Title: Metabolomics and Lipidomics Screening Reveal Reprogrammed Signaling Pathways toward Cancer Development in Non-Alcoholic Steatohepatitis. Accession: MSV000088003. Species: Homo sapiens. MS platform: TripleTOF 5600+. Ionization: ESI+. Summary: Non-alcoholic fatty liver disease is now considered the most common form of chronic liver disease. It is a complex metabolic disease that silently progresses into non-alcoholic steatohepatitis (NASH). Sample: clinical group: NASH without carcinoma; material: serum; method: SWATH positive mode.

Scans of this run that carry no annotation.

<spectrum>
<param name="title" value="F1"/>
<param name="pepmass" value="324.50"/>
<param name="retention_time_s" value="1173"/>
<x>321.247 313.252 305.263 304.304 303.230 277.222 237.148 181.086 149.058 107.047</x>
<h>55 48 48 62 92 39 41 100 52 44</h>
</spectrum>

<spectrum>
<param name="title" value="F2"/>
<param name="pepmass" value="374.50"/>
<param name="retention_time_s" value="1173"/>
<x>371.310 368.319 363.315 355.072 354.342 227.203 199.923 185.083 163.077 149.024</x>
<h>26 71 28 31 30 36 24 28 51 100</h>
</spectrum>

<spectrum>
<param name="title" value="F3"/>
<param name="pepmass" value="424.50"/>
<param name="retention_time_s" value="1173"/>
<x>415.353 414.363 401.293 397.307 393.320 383.280 341.020 227.200 149.023 85.027</x>
<h>20 62 100 27 24 62 20 20 21 23</h>
</spectrum>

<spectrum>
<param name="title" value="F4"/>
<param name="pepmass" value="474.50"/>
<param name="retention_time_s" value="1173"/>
<x>465.320 464.316 421.271 343.310 342.309 341.306 310.311</x>
<h>11 31 8 4 28 100 8</h>
</spectrum>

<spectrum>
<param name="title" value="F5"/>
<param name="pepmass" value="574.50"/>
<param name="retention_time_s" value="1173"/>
<x>565.331 564.327 563.328 562.324 524.372 505.254 504.257 503.252 184.072 104.104</x>
<h>36 81 78 100 9 17 29 79 7 28</h>
</spectrum>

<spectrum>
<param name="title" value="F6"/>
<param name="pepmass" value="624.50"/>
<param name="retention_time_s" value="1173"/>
<x>611.187 610.185 564.327 563.331 562.327 546.352 524.372 503.251 487.282 355.070</x>
<h>15 24 17 35 100 35 13 16 12 19</h>
</spectrum>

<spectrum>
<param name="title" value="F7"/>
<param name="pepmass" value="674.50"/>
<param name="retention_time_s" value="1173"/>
<x>662.457 661.460 657.345 655.383 563.337 562.326 524.368 429.089 341.019 184.074</x>
<h>17 37 18 21 33 100 32 24 22 34</h>
</spectrum>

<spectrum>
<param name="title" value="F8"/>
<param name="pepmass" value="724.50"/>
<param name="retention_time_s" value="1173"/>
<x>722.507 705.585 705.490 704.585 703.582 701.415 563.332 562.329 524.378 184.074</x>
<h>83 14 15 49 100 9 15 53 10 87</h>
</spectrum>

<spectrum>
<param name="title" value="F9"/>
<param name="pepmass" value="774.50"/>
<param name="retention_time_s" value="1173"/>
<x>767.544 766.535 761.592 760.592 758.575 756.558 562.325 546.353 524.370 184.073</x>
<h>24 61 53 100 24 33 33 36 36 100</h>
</spectrum>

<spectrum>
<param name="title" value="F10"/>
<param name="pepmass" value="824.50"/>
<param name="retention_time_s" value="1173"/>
<x>811.581 810.585 808.586 807.572 806.578 563.331 562.327 547.361 546.354 184.073</x>
<h>14 35 15 30 48 31 100 18 44 27</h>
</spectrum>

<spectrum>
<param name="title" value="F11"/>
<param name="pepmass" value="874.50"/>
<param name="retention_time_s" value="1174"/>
<x>857.596 855.578 854.586 564.331 563.330 562.328 547.359 546.347 524.377 503.254</x>
<h>4 5 9 12 33 100 8 22 7 7</h>
</spectrum>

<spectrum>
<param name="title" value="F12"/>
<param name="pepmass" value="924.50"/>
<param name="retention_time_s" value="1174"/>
<x>916.478 627.539 565.338 564.335 563.333 562.331 547.361 546.356 525.371 524.371</x>
<h>6 5 8 13 37 100 8 15 10 20</h>
</spectrum>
